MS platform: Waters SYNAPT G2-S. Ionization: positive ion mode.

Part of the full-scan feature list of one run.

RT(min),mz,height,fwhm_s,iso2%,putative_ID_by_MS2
9.39,782.5671,1.7e6,34,-,
9.39,786.5019,3.1e4,39,20,
9.39,622.3690,1.2e4,26,-,
9.39,744.4410,1.2e4,18,-,
9.39,740.5195,9.9e3,44,-,
9.39,745.4748,9.3e3,34,-,
9.39,787.6661,9.3e3,44,-,
9.39,742.5343,8.0e3,48,-,
9.39,714.5040,3.8e3,44,-,
9.39,801.6811,3.6e3,44,-,
9.45,804.5491,2.8e5,30,-,
9.45,820.5831,6.8e4,25,15,C47H83NO8P+
9.45,820.5229,5.2e4,25,-,
9.45,716.4473,3.4e4,18,-,
9.45,768.5503,3.1e4,39,-,
9.45,842.5652,1.5e4,25,-,
9.45,716.5194,1.3e4,44,-,
9.45,770.5633,1.3e4,35,17,
9.45,828.5478,8.4e3,53,-,
9.45,802.4764,5.5e3,43,43,
9.45,627.5325,4.9e3,57,-,
9.45,634.4037,4.1e3,30,-,
9.45,170.0966,3.7e3,60,-,
9.53,808.5822,5.4e5,26,13,
9.53,806.5645,4.5e5,21,-,
9.53,546.3514,2.1e5,14,5,C26H54NNaO7P+
9.53,754.5331,1.3e5,18,16,
9.53,830.5646,1.1e5,18,20,
9.53,822.5371,8.0e4,21,22,
9.53,834.5980,4.2e4,23,17,
9.53,812.6130,3.2e4,43,15,
9.53,636.4199,3.2e4,14,-,
9.53,792.5885,2.6e4,23,12,
9.53,846.5380,2.5e4,23,27,
9.53,770.5062,2.5e4,18,26,
9.53,285.2212,2.2e4,18,-,
9.53,818.6032,1.7e4,26,-,
9.53,660.4208,1.4e4,23,-,
9.53,747.4892,1.1e4,26,-,
9.53,812.5177,1.0e4,48,46,
9.53,839.5678,8.4e3,18,-,
9.53,814.5684,6.5e3,30,-,
9.53,575.5010,5.5e3,60,-,
9.53,728.5169,5.4e3,17,-,
9.53,648.4211,4.9e3,21,-,
9.53,746.5594,4.7e3,21,-,
9.53,826.5913,4.4e3,30,-,
9.53,630.3732,4.1e3,34,-,
9.53,702.5334,3.8e3,21,-,
9.60,784.5820,1.6e6,17,15,
9.60,524.3697,1.6e6,14,4,LPC 18:0; C26H54NO7P [M+H]+
9.60,780.5491,9.2e5,30,-,
9.60,732.5517,6.1e5,21,10,
9.60,482.3226,1.4e5,17,-,
9.60,464.3122,3.9e4,17,-,
9.60,506.3590,3.4e4,14,-,
9.60,341.3048,2.6e4,17,-,
9.60,721.4751,2.3e4,30,78,
9.60,706.5352,2.0e4,21,9,
9.60,355.2825,1.7e4,12,-,
9.60,707.4886,1.7e4,17,-,
9.60,751.5147,1.7e4,17,15,
9.60,767.4901,1.6e4,17,-,
9.60,550.3846,1.4e4,17,-,
9.60,663.4630,1.3e4,17,-,
9.60,811.5158,1.2e4,17,-,
9.60,619.4366,1.2e4,21,-,
9.60,795.5407,1.2e4,18,-,
9.60,679.4366,1.1e4,12,-,
9.60,758.5132,1.0e4,21,28,
9.60,796.5820,9.4e3,25,-,
9.60,687.4933,7.5e3,21,-,
9.60,664.4165,6.8e3,26,-,
9.60,737.4488,6.7e3,30,-,
9.60,766.5737,6.2e3,17,-,
9.60,658.5078,3.8e3,17,-,
9.60,703.4671,3.5e3,30,-,
9.60,774.5911,3.5e3,17,-,
9.68,758.5673,5.8e6,30,12,PC 34:2; C42H80NO8P [M+H]+
9.68,796.5231,2.4e5,30,16,
9.68,487.3589,2.1e4,16,-,
9.68,531.3848,1.9e4,16,-,
9.68,443.3327,1.9e4,16,-,
9.68,575.4110,1.4e4,21,-,
9.68,591.3845,1.3e4,16,-,
9.68,635.4105,1.1e4,21,-,
9.68,399.3075,9.4e3,16,-,
9.68,503.3321,6.5e3,16,-,
9.68,760.1045,6.4e3,21,-,
9.68,510.4346,4.9e3,16,-,
9.68,759.9096,4.8e3,16,-,
9.68,759.9905,4.5e3,21,-,
9.68,759.4263,4.4e3,21,-,
9.68,759.6407,4.2e3,24,-,
9.68,758.9471,4.1e3,21,-,
9.68,598.4857,4.0e3,16,-,
9.68,466.4085,3.8e3,12,-,
9.68,686.4349,3.8e3,25,-,
9.68,526.4294,3.5e3,16,-,
9.68,614.4805,3.5e3,21,-,
9.74,608.3897,2.4e4,12,-,
9.74,758.6159,8.5e3,33,-,
9.80,703.5724,2.6e4,37,12,
9.80,580.3595,4.9e3,12,-,
9.80,725.5530,3.7e3,44,-,
9.88,369.3507,4.3e4,17,4,C27H45+
9.88,269.2260,1.3e4,24,-,
9.88,538.3849,7.5e3,17,-,
9.94,816.5381,9.4e3,17,-,
10.08,766.5351,3.1e4,37,-,
10.08,625.5162,5.1e3,37,-,
10.16,740.5200,3.1e4,32,-,PE 36:4; C41H74NO8P [M+H]+
10.16,781.0503,4.9e3,46,-,
10.22,599.5006,5.6e3,24,-,
10.28,780.5500,1.0e6,15,-,
10.28,796.5236,2.1e5,15,-,
10.28,806.5645,6.5e4,35,-,
10.28,721.4758,2.5e4,15,11,
10.28,822.5390,1.6e4,44,34,
10.28,832.5794,1.4e4,28,-,
10.28,754.5348,6.5e3,15,-,
10.28,804.5478,6.2e3,24,-,
10.28,848.5549,6.1e3,15,-,
10.28,844.5306,3.5e3,25,-,
10.36,818.5638,5.8e3,37,-,
10.36,762.5015,4.8e3,97,-,
10.42,810.5979,2.4e4,25,-,PC 38:4; C46H84NO8P [M+H]+
10.42,804.5079,8.6e3,28,-,
10.42,812.4968,7.4e3,28,-,
10.42,816.5491,3.8e3,25,-,
10.42,810.5183,3.5e3,21,-,
10.42,834.5120,3.5e3,17,-,
10.50,796.5833,1.4e4,25,15,C45H83NO8P+
10.50,794.6033,5.3e3,24,-,
10.56,310.3098,7.2e3,20,-,
10.64,834.5985,2.4e5,33,13,PC 40:6; C48H84NO8P [M+H]+
10.75,641.5094,7.0e3,20,-,
10.75,657.4823,4.9e3,15,-,
10.89,615.4939,1.1e4,17,-,
10.89,631.4680,7.8e3,17,-,
11.03,790.5563,1.9e4,20,-,
11.03,812.5370,9.2e3,20,-,
11.03,828.5113,4.3e3,24,21,
11.03,772.5463,3.8e3,25,-,
11.11,848.5275,1.6e4,28,-,
11.11,838.5572,1.3e4,24,10,
11.11,846.5494,6.9e3,24,-,
11.11,788.5179,6.0e3,97,-,
11.11,814.5494,5.2e3,32,-,
11.17,804.4983,2.4e4,17,9,
11.17,782.4850,2.2e4,20,-,
11.17,794.5304,1.6e4,25,-,
11.17,772.5232,1.6e4,37,-,
11.17,812.4871,1.1e4,28,-,
11.17,797.5170,1.0e4,25,-,
11.17,802.5288,8.7e3,17,-,
11.17,752.4871,8.2e3,20,-,
11.17,780.5091,7.9e3,37,-,
11.17,826.5116,7.5e3,12,-,
11.17,818.5245,6.7e3,15,-,
11.17,824.5331,3.4e3,20,-,
11.22,716.4461,2.7e4,15,-,
11.22,694.4321,1.0e4,25,-,
11.22,828.5497,9.3e3,15,-,
11.22,717.5218,7.5e3,15,-,
11.22,687.4489,3.8e3,28,-,
11.44,746.5668,7.3e3,33,12,
11.50,794.5629,5.9e3,33,-,
11.50,778.5355,5.8e3,32,-,
11.58,836.6127,1.5e4,28,19,
11.58,772.5817,1.5e4,33,-,C43H82NO8P [M+H]+
11.69,810.5982,1.8e5,40,12,PC 38:4; C46H84NO8P [M+H]+
11.69,832.5800,5.5e4,43,-,
11.69,848.5542,2.3e4,43,-,
11.77,804.5512,2.6e4,32,-,PC 38:7; C46H78NO8P [M+H]+
11.77,708.5093,1.8e4,13,-,
11.77,826.5337,8.1e3,32,-,
11.77,663.4518,7.3e3,13,-,
11.77,842.5078,4.0e3,32,9,
11.83,830.5673,4.1e4,21,-,
11.91,849.5577,1.1e4,43,-,
12.24,799.5415,8.3e3,45,-,
12.30,813.6137,3.4e3,35,-,
12.38,760.5825,2.3e5,43,10,PC 34:1; C42H82NO8P [M+H]+
12.52,802.5332,1.2e4,20,-,
12.57,780.5505,4.7e4,20,-,
12.57,818.5058,4.4e3,20,-,
12.77,758.5573,4.3e3,32,-,
13.24,124.0871,6.8e3,20,-,
13.24,128.1436,3.6e3,17,-,
13.24,102.1278,3.6e3,17,-,
13.24,146.9807,3.3e3,25,-,
13.32,103.9558,1.3e4,22,-,
13.32,144.9822,6.4e3,21,-,
13.32,105.9540,6.1e3,21,-,
13.32,359.2399,3.7e3,12,-,
13.38,804.5485,1.5e5,12,-,C44H80NNaO8P+
13.38,830.5632,1.2e5,17,-,C46H82NNaO8P+
13.38,828.5491,1.2e5,21,-,C46H80NO8P [M+Na]+
13.38,824.5539,9.9e4,17,22,
